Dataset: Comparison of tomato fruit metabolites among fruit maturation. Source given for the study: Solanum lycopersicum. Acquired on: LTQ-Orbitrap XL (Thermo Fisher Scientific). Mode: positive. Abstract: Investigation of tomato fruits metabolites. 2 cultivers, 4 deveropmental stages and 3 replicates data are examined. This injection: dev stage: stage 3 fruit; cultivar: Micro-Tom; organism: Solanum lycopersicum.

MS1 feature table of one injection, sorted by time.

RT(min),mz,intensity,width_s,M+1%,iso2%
23.56,709.416,7.8e4,9,50,-
23.56,672.825,5.8e4,9,87,-
23.56,681.831,5.2e4,9,-,-
23.59,847.229,1.7e5,10,41,-
23.66,314.139,1.4e5,14,17,-
23.66,483.128,4.1e4,12,-,-
23.69,501.139,7.6e4,14,-,-
23.69,235.176,4.2e4,47,-,-
23.72,431.316,9.7e4,14,21,-
23.72,141.959,8.0e4,259,-,-
23.75,624.265,5.8e4,14,-,-
23.79,638.281,3.5e5,12,36,6
23.79,1098.569,6.3e4,10,43,-
23.79,622.819,5.2e4,15,55,-
23.79,629.807,4.3e4,10,47,-
23.82,818.412,1.8e5,285,-,-
23.82,533.283,9.0e4,51,-,-
23.85,147.031,8.8e4,265,-,-
23.85,963.374,8.6e4,11,-,-
23.85,177.034,5.4e4,158,-,-
23.85,1059.911,4.1e4,10,-,-
23.88,680.437,2.3e5,11,33,-
23.88,577.309,1.5e5,11,64,-
23.88,1059.711,1.0e5,10,-,-
23.88,608.268,8.1e4,168,-,-
23.88,1136.585,7.9e4,11,42,-
23.88,1059.812,7.7e4,8,-,-
23.88,963.465,6.1e4,11,-,-
23.88,1059.611,6.0e4,11,-,-
23.92,442.280,8.1e4,13,-,-
23.92,973.943,6.5e4,11,-,-
23.92,1043.653,5.4e4,9,-,-
23.92,1123.624,4.8e4,8,-,-
23.92,1043.367,4.3e4,16,-,-
23.95,811.418,2.2e5,464,-,-
23.95,974.010,6.1e4,11,-,-
23.95,913.260,4.9e4,9,-,-
23.95,913.134,4.5e4,13,-,-
23.95,1043.223,4.2e4,8,115,-
23.98,413.305,1.2e5,11,25,-
23.98,342.134,9.6e4,13,-,-
23.98,592.315,7.3e4,13,50,-
23.98,304.158,6.1e4,13,-,-
23.98,913.198,5.9e4,11,-,-
23.98,691.283,5.8e4,7,54,-
23.98,1043.510,5.3e4,9,-,-
23.98,132.004,5.0e4,261,-,-
23.98,963.282,4.9e4,13,-,-
23.98,700.260,4.8e4,11,-,-
23.98,665.223,4.5e4,9,-,-
24.01,904.490,2.8e5,11,53,-
24.01,1360.639,2.6e5,11,73,-
24.01,575.358,1.8e5,11,40,-
24.01,689.336,1.7e5,11,96,-
24.01,869.453,1.1e5,11,41,-
24.01,742.437,9.1e4,11,45,-
24.01,395.294,6.5e4,11,-,-
24.01,1043.439,5.8e4,18,-,-
24.01,707.400,5.2e4,11,-,-
24.01,1043.582,5.0e4,16,-,-
24.01,699.269,4.3e4,9,52,-
24.04,819.415,8.1e4,142,-,-
24.06,432.347,1.5e5,14,27,-
24.06,614.328,6.3e4,10,73,-
24.06,116.728,6.1e4,10,-,-
24.06,756.453,4.4e4,12,-,-
24.09,331.205,8.3e4,12,-,-
24.12,658.336,1.3e5,9,68,-
24.12,842.490,1.0e5,9,40,-
24.18,682.838,2.0e5,11,70,-
24.18,688.838,1.1e5,20,-,-
24.18,1347.643,6.9e4,11,68,25
24.18,183.102,6.1e4,278,-,-
24.18,599.323,5.7e4,9,47,-
24.22,729.442,2.6e5,13,44,10
24.22,903.495,1.2e5,21,54,-
24.22,741.442,6.9e4,15,35,-
24.22,908.525,4.7e4,10,66,-
24.25,952.511,2.8e5,10,49,14
24.25,624.323,2.3e5,12,62,-
24.25,1230.612,2.2e5,12,54,-
24.25,593.368,1.1e5,10,38,-
24.25,431.315,6.7e4,12,-,-
24.25,141.091,5.3e4,134,-,-
24.25,1195.574,4.6e4,22,66,-
24.25,1120.729,4.5e4,135,-,-
24.25,611.379,4.5e4,12,-,-
24.28,388.175,2.3e5,12,21,-
24.28,592.384,1.4e5,51,33,-
24.28,1048.533,6.7e4,51,55,-
24.28,901.479,5.6e4,12,36,-
24.28,1098.569,5.2e4,10,-,-
24.31,672.825,7.6e4,31,73,-
24.31,227.128,5.5e4,429,-,-
24.31,533.785,5.3e4,46,-,-
24.31,1037.481,5.3e4,10,-,-
24.35,344.149,2.5e5,14,20,-
24.35,490.353,2.0e5,10,28,-
24.35,1054.507,1.1e5,10,58,-
24.35,613.302,6.7e4,10,74,-
